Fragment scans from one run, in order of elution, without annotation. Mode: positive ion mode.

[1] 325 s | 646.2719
105.0324: 8
149.0586: 48
150.0618: 6
315.1220: 18
316.1269: 4
317.1259: 3
332.1470: 6
333.1534: 2
337.1042: 100

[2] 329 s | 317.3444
105.0330: 28
111.1168: 6
149.0589: 100
150.0610: 7
242.0978: 6
245.2268: 6
253.2556: 12
266.0492: 7
279.2359: 6
281.2441: 9

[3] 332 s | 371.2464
111.0791: 32
125.0933: 65
127.1086: 100
135.0884: 54
139.1109: 32
171.1003: 86
189.1109: 59
190.1158: 32
268.2610: 80
295.2209: 32

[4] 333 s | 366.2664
105.0692: 10
114.0511: 15
143.0854: 11
243.0937: 13
249.1445: 15
267.1605: 12
305.1110: 13
308.2341: 14
348.2531: 23
366.2623: 100

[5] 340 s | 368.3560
134.9912: 9
136.1231: 7
143.0877: 7
166.0085: 7
231.1951: 9
240.0788: 8
272.2036: 7
282.2900: 9
366.1386: 23
368.3528: 100

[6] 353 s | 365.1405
163.0807: 83
187.0849: 79
211.0955: 86
237.0724: 76
243.0979: 83
266.1398: 79
278.1365: 72
325.1479: 100
343.2316: 93
345.1792: 79

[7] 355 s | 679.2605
99.0522: 8
131.1042: 8
163.0731: 8
325.1464: 8
337.1014: 100
337.1841: 8
338.1042: 22
339.1064: 11
341.2565: 8
365.1335: 41

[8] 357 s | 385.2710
121.1064: 7
138.0887: 35
196.0681: 7
196.0926: 59
197.0944: 11
255.0330: 7
339.1703: 7
362.1569: 7
383.3807: 14
385.2669: 100

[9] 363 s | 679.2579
115.0746: 7
147.1086: 9
153.0906: 9
179.1009: 8
324.6893: 9
337.1037: 50
338.1093: 15
339.1495: 8
365.1346: 100
366.1367: 28

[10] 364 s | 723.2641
105.0305: 4
124.0759: 3
193.0990: 3
365.1394: 3
366.1373: 3
380.1539: 4
381.1079: 100
382.1105: 17
383.1094: 17
406.6698: 3

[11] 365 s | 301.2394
95.0842: 22
107.0864: 19
109.1004: 24
111.0784: 19
121.0990: 36
135.1144: 27
153.1252: 15
191.1789: 100
209.1896: 47
283.2270: 27

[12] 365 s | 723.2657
163.0759: 3
302.7716: 3
350.2773: 3
365.1352: 4
379.1521: 4
381.1085: 100
382.1141: 19
383.1113: 13
427.1044: 3
721.4745: 6

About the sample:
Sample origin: Homo sapiens
Acquired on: maXis
Study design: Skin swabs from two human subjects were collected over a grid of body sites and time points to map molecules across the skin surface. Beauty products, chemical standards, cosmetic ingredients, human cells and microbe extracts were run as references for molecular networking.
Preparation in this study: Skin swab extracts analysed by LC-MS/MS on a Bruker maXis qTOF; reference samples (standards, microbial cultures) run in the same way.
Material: skin swab
Title: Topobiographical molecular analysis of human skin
